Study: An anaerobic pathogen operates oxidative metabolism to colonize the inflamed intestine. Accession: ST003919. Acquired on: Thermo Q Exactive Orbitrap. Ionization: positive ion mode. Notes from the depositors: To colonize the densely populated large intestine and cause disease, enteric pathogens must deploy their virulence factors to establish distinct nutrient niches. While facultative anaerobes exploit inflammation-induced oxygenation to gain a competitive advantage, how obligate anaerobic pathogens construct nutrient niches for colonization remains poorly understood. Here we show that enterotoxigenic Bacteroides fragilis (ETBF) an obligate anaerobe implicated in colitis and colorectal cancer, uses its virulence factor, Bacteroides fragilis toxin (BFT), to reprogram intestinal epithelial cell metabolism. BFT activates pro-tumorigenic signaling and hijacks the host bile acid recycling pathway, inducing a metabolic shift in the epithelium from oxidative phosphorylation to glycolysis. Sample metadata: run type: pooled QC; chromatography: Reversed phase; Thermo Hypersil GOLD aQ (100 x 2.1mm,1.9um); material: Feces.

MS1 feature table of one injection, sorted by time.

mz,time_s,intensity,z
344.1342,90,4.4e5,-
431.1412,90,3.6e5,-
403.1465,90,3.4e5,-
375.1913,92,2.2e6,-
259.0926,92,2.2e6,-
375.2237,92,2.0e6,1
209.1266,92,1.8e6,-
173.1161,92,1.6e6,-
402.1603,92,1.4e6,-
345.2245,92,1.3e6,-
282.0835,92,1.2e6,-
242.1135,92,1.1e6,-
417.2459,92,1.1e6,-
379.1282,92,9.3e5,-
240.0868,92,5.5e5,-
305.0979,92,5.0e5,-
231.6316,92,4.2e5,-
309.1809,92,4.1e5,-
297.1446,93,2.8e6,-
541.1573,93,2.7e6,-
311.1239,93,1.1e6,-
138.0430,93,9.8e5,-
230.1136,93,9.7e5,-
168.0149,93,6.6e5,-
367.1611,93,5.6e5,-
399.1877,93,5.3e5,-
158.0814,93,4.3e5,-
309.1427,93,3.9e5,-
319.1502,93,3.4e5,-
102.1279,94,1.8e6,-
359.2652,94,1.5e6,-
230.1026,94,1.3e6,-
377.1668,94,1.2e6,-
291.0701,94,9.8e5,-
449.2395,94,6.5e5,-
176.0555,94,5.5e5,-
329.1817,94,3.3e5,-
283.1402,95,1.0e6,-
440.2254,95,1.0e6,-
324.1920,95,7.5e5,-
113.0345,95,6.6e5,-
197.0923,95,4.7e5,-
434.1887,95,4.3e5,-
465.2095,96,2.4e6,1
215.1392,96,2.0e6,-
300.1192,96,2.0e6,-
322.1874,96,1.6e6,-
273.1195,96,1.2e6,-
333.1768,96,1.1e6,-
237.1453,96,9.8e5,2
202.1188,96,6.4e5,-
212.0919,96,5.7e5,-
263.1238,96,5.4e5,-
348.1404,96,4.5e5,-
248.0767,96,4.4e5,-
279.1370,96,4.2e5,-
233.1084,98,2.1e6,2
374.1195,98,1.3e6,-
359.1560,98,1.0e6,1
414.1986,98,9.9e5,-
206.1025,98,9.4e5,-
620.2036,98,8.0e5,-
376.1715,98,7.5e5,-
361.1718,98,7.5e5,-
222.0798,98,7.4e5,-
223.6524,98,7.1e5,-
234.0975,98,6.6e5,-
306.1661,98,6.6e5,-
303.1190,98,5.3e5,-
186.1128,98,4.7e5,-
342.1660,98,4.7e5,-
348.1768,98,4.3e5,-
210.0762,98,3.5e5,-
201.6394,98,3.4e5,-
260.1970,99,2.0e6,-
252.1449,99,1.7e6,-
375.2239,99,1.7e6,-
188.0555,99,1.6e6,-
238.6395,99,1.5e6,-
188.1158,99,1.4e6,-
294.1184,99,1.3e6,-
239.1028,99,1.2e6,-
503.2824,99,1.2e6,-
213.9799,99,9.6e5,-
476.2718,99,9.1e5,-
362.1557,99,8.7e5,-
170.0449,99,8.2e5,-
119.0340,99,7.5e5,-
276.1079,99,6.0e5,-
215.1029,99,5.3e5,-
310.1747,99,5.2e5,-
337.1063,99,5.1e5,-
259.1531,99,4.1e5,-
343.1610,99,3.7e5,-
142.0501,99,3.6e5,-
411.1509,99,3.6e5,-
232.1294,100,2.8e6,-
132.0657,100,2.3e6,-
290.1711,100,2.2e6,-
266.1864,100,1.6e6,-
